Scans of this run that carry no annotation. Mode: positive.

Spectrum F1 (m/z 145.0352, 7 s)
62.9294 | 9%
84.9597 | 30%
97.0077 | 13%
102.9704 | 5%
103.9553 | 7%
104.0084 | 4%
118.9673 | 2%
120.0236 | 10%
120.9649 | 2%
121.0078 | 7%
121.0271 | 4%
121.9660 | 56%
122.0191 | 100%
139.0183 | 8%

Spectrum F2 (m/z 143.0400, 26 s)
72.9376 | 3%
78.9971 | 6%
84.9597 | 34%
86.0968 | 3%
97.0075 | 27%
98.0605 | 4%
102.0129 | 9%
102.9706 | 5%
120.0235 | 100%

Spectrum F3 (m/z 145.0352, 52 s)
62.9293 | 2%
72.0811 | 4%
78.9971 | 2%
84.9598 | 17%
97.0073 | 8%
102.9698 | 2%
104.0086 | 2%
120.0234 | 4%
121.9661 | 16%
122.0191 | 100%
128.0500 | 2%

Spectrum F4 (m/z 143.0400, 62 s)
60.9868 | 3%
78.9971 | 8%
84.9597 | 21%
97.0076 | 24%
102.0129 | 11%
102.9701 | 2%
118.9681 | 3%
120.0235 | 100%

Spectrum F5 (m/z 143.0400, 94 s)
60.9868 | 3%
78.9973 | 6%
84.9597 | 34%
97.0076 | 27%
102.0129 | 12%
102.9700 | 5%
118.9670 | 3%
120.0235 | 100%

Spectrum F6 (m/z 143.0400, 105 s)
60.9868 | 4%
78.9972 | 8%
84.9598 | 35%
97.0076 | 24%
102.0129 | 12%
102.9702 | 4%
120.0236 | 100%

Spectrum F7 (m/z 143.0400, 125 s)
60.9868 | 3%
78.9972 | 7%
84.9598 | 26%
97.0076 | 24%
102.0129 | 11%
102.9703 | 3%
120.0236 | 100%

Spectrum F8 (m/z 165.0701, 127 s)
120.0806 | 13%
142.9670 | 70%
165.0698 | 100%

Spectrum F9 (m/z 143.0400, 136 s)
56.9652 | 3%
60.9869 | 3%
78.9972 | 7%
84.9597 | 25%
97.0076 | 24%
102.0129 | 10%
102.9700 | 3%
120.0235 | 100%

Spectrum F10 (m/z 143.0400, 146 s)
60.9868 | 4%
78.9972 | 7%
84.9598 | 21%
97.0077 | 25%
102.0130 | 9%
102.9705 | 3%
120.0236 | 100%
143.0395 | 2%

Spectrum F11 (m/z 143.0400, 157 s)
60.9869 | 3%
78.9972 | 7%
84.9598 | 19%
97.0076 | 24%
102.0131 | 10%
102.9702 | 3%
120.0236 | 100%

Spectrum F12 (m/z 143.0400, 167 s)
60.9580 | 2%
60.9869 | 3%
78.9971 | 8%
84.9598 | 21%
97.0076 | 26%
102.0131 | 10%
102.9701 | 3%
120.0235 | 100%

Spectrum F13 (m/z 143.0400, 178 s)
60.9581 | 2%
78.9971 | 7%
84.9597 | 21%
86.0966 | 2%
97.0076 | 25%
102.0129 | 8%
102.9702 | 3%
120.0235 | 100%

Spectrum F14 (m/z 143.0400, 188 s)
60.9581 | 4%
60.9869 | 2%
78.9971 | 7%
84.9598 | 23%
97.0076 | 23%
102.0130 | 10%
102.9702 | 4%
120.0236 | 100%

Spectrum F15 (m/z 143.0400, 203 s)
60.9581 | 6%
60.9870 | 2%
78.9972 | 5%
84.9597 | 29%
97.0075 | 26%
102.0128 | 10%
102.9702 | 5%
118.9673 | 2%
120.0235 | 100%

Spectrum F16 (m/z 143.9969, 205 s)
60.9581 | 6%
60.9869 | 7%
62.9294 | 6%
78.9972 | 9%
84.9597 | 75%
97.0076 | 28%
102.0131 | 8%
102.9703 | 14%
103.9558 | 3%
120.0235 | 100%
120.9808 | 3%
121.0270 | 3%
121.9661 | 41%
122.0191 | 80%

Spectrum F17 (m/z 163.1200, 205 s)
58.0081 | 6%
61.0109 | 7%
80.9456 | 7%
95.0161 | 8%
100.0247 | 36%
116.9663 | 36%
136.0758 | 100%
139.9818 | 71%
140.0300 | 14%
163.1237 | 10%

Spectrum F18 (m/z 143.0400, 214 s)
60.9580 | 4%
78.9970 | 6%
79.0180 | 3%
84.9598 | 25%
97.0076 | 24%
102.0128 | 9%
102.9703 | 4%
120.0235 | 100%

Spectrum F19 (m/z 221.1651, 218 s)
52.9219 | 5%
90.9768 | 10%
138.9588 | 6%
156.9704 | 31%
162.1288 | 26%
205.9568 | 6%
221.1656 | 100%

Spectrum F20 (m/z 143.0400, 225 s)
60.9583 | 3%
60.9871 | 3%
78.9972 | 7%
84.9598 | 16%
97.0076 | 27%
102.0132 | 12%
118.9679 | 3%
120.0236 | 100%

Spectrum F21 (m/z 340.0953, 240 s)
64.9777 | 13%
90.9767 | 71%
113.9642 | 8%
118.8727 | 7%
227.0118 | 30%
228.9898 | 8%
247.0011 | 38%
252.0065 | 14%
270.0166 | 100%
271.0199 | 7%
271.1025 | 14%
272.1065 | 9%
322.0860 | 8%
340.0952 | 99%

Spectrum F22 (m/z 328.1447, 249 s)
145.1009 | 3%
159.1169 | 5%
192.0451 | 5%
207.8863 | 12%
208.8831 | 5%
217.0405 | 4%
225.8964 | 4%
235.0505 | 100%
253.1948 | 5%
254.8895 | 3%
258.0662 | 41%
263.8768 | 15%
264.8737 | 12%
328.1449 | 42%

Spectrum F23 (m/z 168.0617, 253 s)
56.9653 | 100%
69.0702 | 8%
76.9028 | 4%
83.1105 | 4%
84.9597 | 46%
102.9703 | 7%
113.9632 | 8%
124.0079 | 4%
126.9558 | 7%
127.9541 | 17%
137.8836 | 4%
144.0335 | 18%
144.9664 | 5%
162.0442 | 41%

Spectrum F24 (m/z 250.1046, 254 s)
72.9376 | 11%
112.9675 | 11%
113.9641 | 30%
131.9749 | 16%
162.0444 | 14%
166.0199 | 8%
179.1040 | 100%
184.0044 | 9%
187.0395 | 28%
202.0148 | 8%
205.0501 | 42%
220.0261 | 9%
233.7823 | 9%
250.1047 | 48%

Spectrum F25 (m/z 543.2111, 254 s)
71.0858 | 8%
131.9853 | 8%
149.9961 | 10%
174.9911 | 14%
193.0018 | 17%
230.0836 | 18%
247.1103 | 100%
255.0796 | 7%
272.1055 | 9%
273.0893 | 85%
290.1157 | 36%
298.0846 | 20%
315.1111 | 27%
333.1214 | 11%

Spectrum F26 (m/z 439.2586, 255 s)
196.1020 | 3%
214.1110 | 23%
232.1221 | 94%
233.1259 | 4%
250.1330 | 29%
257.1164 | 10%
275.1274 | 37%
353.2486 | 19%
371.2584 | 100%
372.2626 | 14%
389.2705 | 17%
396.2527 | 3%

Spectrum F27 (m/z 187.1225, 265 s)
83.0855 | 6%
88.0217 | 20%
122.9643 | 6%
158.0633 | 10%
187.1233 | 100%

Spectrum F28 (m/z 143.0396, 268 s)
60.9868 | 3%
78.9971 | 7%
84.9598 | 3%
97.0076 | 25%
102.0129 | 10%
118.9674 | 2%
120.0235 | 100%

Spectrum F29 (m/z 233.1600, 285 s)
148.1123 | 79%
149.8592 | 15%
174.1277 | 100%
219.2432 | 17%

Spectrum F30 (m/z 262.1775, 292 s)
54.0664 | 3%
201.1641 | 6%
226.1543 | 5%
262.1771 | 100%

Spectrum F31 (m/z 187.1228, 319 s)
59.0325 | 2%
76.9436 | 2%
83.0857 | 4%
88.0219 | 11%
122.9638 | 3%
175.2227 | 3%
187.1232 | 100%

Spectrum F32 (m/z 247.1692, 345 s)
81.0700 | 22%
95.0854 | 13%
101.0596 | 11%
105.0700 | 25%
119.0856 | 30%
133.1010 | 53%
145.1010 | 13%
147.1165 | 10%
169.1012 | 11%
185.1326 | 10%
187.1484 | 54%
211.1481 | 28%
229.1586 | 33%
247.1711 | 100%

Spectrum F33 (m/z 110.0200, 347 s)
67.0546 | 4%
72.9373 | 4%
74.9979 | 4%
77.9989 | 14%
87.0041 | 100%
90.9476 | 2%
96.0093 | 10%

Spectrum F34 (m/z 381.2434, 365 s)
94.8928 | 5%
121.0919 | 5%
341.9019 | 5%
381.2419 | 100%

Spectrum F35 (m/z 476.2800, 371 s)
57.0706 | 4%
71.0859 | 5%
120.9663 | 21%
144.9782 | 3%
145.9978 | 5%
164.0093 | 7%
176.9932 | 7%
195.0038 | 16%
313.2730 | 48%
353.2693 | 5%
415.2230 | 29%
433.2330 | 100%
434.2361 | 13%
476.2776 | 14%

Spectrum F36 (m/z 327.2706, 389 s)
77.0056 | 15%
86.8697 | 6%
95.0158 | 100%
95.0853 | 7%
210.0744 | 6%
263.7341 | 7%

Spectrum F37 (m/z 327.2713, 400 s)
75.9082 | 5%
77.0055 | 22%
83.0856 | 5%
95.0159 | 100%
118.0319 | 5%
252.8952 | 5%
310.3099 | 17%
327.2732 | 31%

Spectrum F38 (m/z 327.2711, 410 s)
57.0703 | 4%
69.0238 | 3%
77.0055 | 23%
89.0080 | 3%
95.0158 | 100%
95.0860 | 5%
96.0152 | 4%
186.9627 | 4%
244.0574 | 4%
259.7527 | 4%
327.2712 | 25%

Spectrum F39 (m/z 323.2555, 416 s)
62.0604 | 100%
80.0017 | 5%
81.0699 | 7%
95.0855 | 11%
323.2552 | 74%

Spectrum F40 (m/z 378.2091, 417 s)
70.0393 | 3%
72.9374 | 6%
162.0932 | 3%
187.8099 | 4%
243.7704 | 4%
333.1522 | 5%
335.1667 | 31%
336.1698 | 5%
337.1818 | 100%
338.1849 | 12%
355.1914 | 33%

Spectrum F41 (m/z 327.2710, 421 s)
57.0704 | 3%
77.0055 | 22%
81.0698 | 4%
83.0856 | 2%
95.0159 | 100%
95.0855 | 4%
97.1005 | 3%
310.3110 | 19%
327.2716 | 24%

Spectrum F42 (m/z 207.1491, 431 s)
84.9598 | 98%
102.9700 | 18%
106.0650 | 3%
115.9640 | 69%
122.0968 | 4%
125.9864 | 17%
133.9747 | 19%
143.9969 | 23%
148.1122 | 27%
150.1275 | 4%
162.1282 | 3%
184.0018 | 10%
189.1387 | 3%
207.1492 | 100%

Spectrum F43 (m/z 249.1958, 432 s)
120.0816 | 7%
190.1594 | 10%
219.9340 | 6%
249.1964 | 100%

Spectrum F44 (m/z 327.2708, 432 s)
69.0702 | 3%
77.0054 | 23%
89.0599 | 3%
95.0158 | 100%
98.9294 | 3%
218.1441 | 3%
310.3090 | 5%
327.2721 | 21%

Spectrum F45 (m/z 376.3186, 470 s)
50.9141 | 5%
52.0197 | 5%
57.0704 | 6%
291.9875 | 7%
333.1500 | 7%
335.1660 | 81%
336.1698 | 7%
376.3189 | 100%

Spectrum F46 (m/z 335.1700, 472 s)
55.9349 | 3%
72.9373 | 4%
90.9477 | 5%
95.0850 | 3%
128.9632 | 3%
215.1010 | 3%
237.0571 | 3%
319.2999 | 3%
331.1346 | 10%
333.1512 | 39%
335.1664 | 100%

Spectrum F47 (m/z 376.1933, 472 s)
72.9373 | 3%
237.0567 | 3%
255.0679 | 2%
329.1181 | 2%
331.1346 | 7%
333.1508 | 19%
334.1698 | 4%
335.1665 | 100%
336.1692 | 14%
353.1748 | 2%

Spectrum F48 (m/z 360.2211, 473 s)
56.9653 | 2%
91.0545 | 2%
319.1939 | 100%
320.1976 | 11%
337.2046 | 74%
338.2081 | 8%

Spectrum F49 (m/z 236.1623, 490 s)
57.9152 | 8%
61.0734 | 8%
64.0510 | 9%
76.0235 | 8%
90.9768 | 18%
236.1627 | 100%

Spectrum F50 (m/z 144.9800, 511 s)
62.9294 | 22%
103.9555 | 13%
121.9660 | 100%
144.9820 | 4%

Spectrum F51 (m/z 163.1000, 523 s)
71.9296 | 5%
71.9404 | 3%
72.9373 | 32%
90.9476 | 9%
100.0243 | 16%
105.0334 | 6%
112.9667 | 4%
113.9636 | 100%
115.9424 | 2%
118.0345 | 5%
122.0712 | 5%
131.9742 | 28%
133.9535 | 2%
163.0975 | 43%

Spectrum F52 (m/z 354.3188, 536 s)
61.0109 | 23%
71.0858 | 22%
75.0263 | 28%
77.0056 | 40%
79.0211 | 34%
91.0572 | 10%
93.0364 | 43%
95.0158 | 100%
117.0728 | 64%
131.0884 | 57%
135.0834 | 7%
149.0998 | 8%
313.2930 | 13%
331.3023 | 26%

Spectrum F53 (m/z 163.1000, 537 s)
55.9347 | 3%
56.9651 | 3%
71.9296 | 4%
72.9374 | 30%
90.9477 | 13%
100.0244 | 9%
105.0333 | 4%
112.9670 | 6%
113.9637 | 100%
118.0345 | 5%
122.0709 | 4%
122.0962 | 4%
131.9742 | 29%
163.0976 | 42%

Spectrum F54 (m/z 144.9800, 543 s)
62.9294 | 23%
103.9555 | 15%
121.9660 | 100%
144.9821 | 4%

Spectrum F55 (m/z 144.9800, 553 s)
62.9294 | 23%
103.9555 | 14%
121.9660 | 100%
144.9820 | 4%

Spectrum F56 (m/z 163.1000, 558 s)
56.9652 | 11%
72.9373 | 29%
82.0139 | 4%
89.9398 | 4%
90.9477 | 11%
100.0242 | 14%
105.0334 | 16%
113.9636 | 100%
118.0348 | 4%
122.0712 | 5%
131.9744 | 27%
141.0511 | 6%
150.9183 | 4%
163.0977 | 98%

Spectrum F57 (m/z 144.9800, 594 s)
62.9294 | 20%
103.9555 | 14%
121.9661 | 100%
144.9822 | 4%

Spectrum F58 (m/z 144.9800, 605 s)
62.9294 | 21%
103.9556 | 13%
121.9661 | 100%
144.9820 | 4%

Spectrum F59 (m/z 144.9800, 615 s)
62.9294 | 22%
103.9555 | 14%
121.9660 | 100%
144.9822 | 5%

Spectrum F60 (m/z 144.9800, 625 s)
62.9294 | 22%
103.9555 | 13%
121.9661 | 100%
144.9826 | 4%

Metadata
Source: Rattus
Mass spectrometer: Q Exactive
Preparation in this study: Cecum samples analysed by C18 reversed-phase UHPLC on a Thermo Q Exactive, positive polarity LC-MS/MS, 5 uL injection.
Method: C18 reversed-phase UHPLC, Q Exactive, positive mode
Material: cecum
Dataset: SEED - Rat Cecum
MassIVE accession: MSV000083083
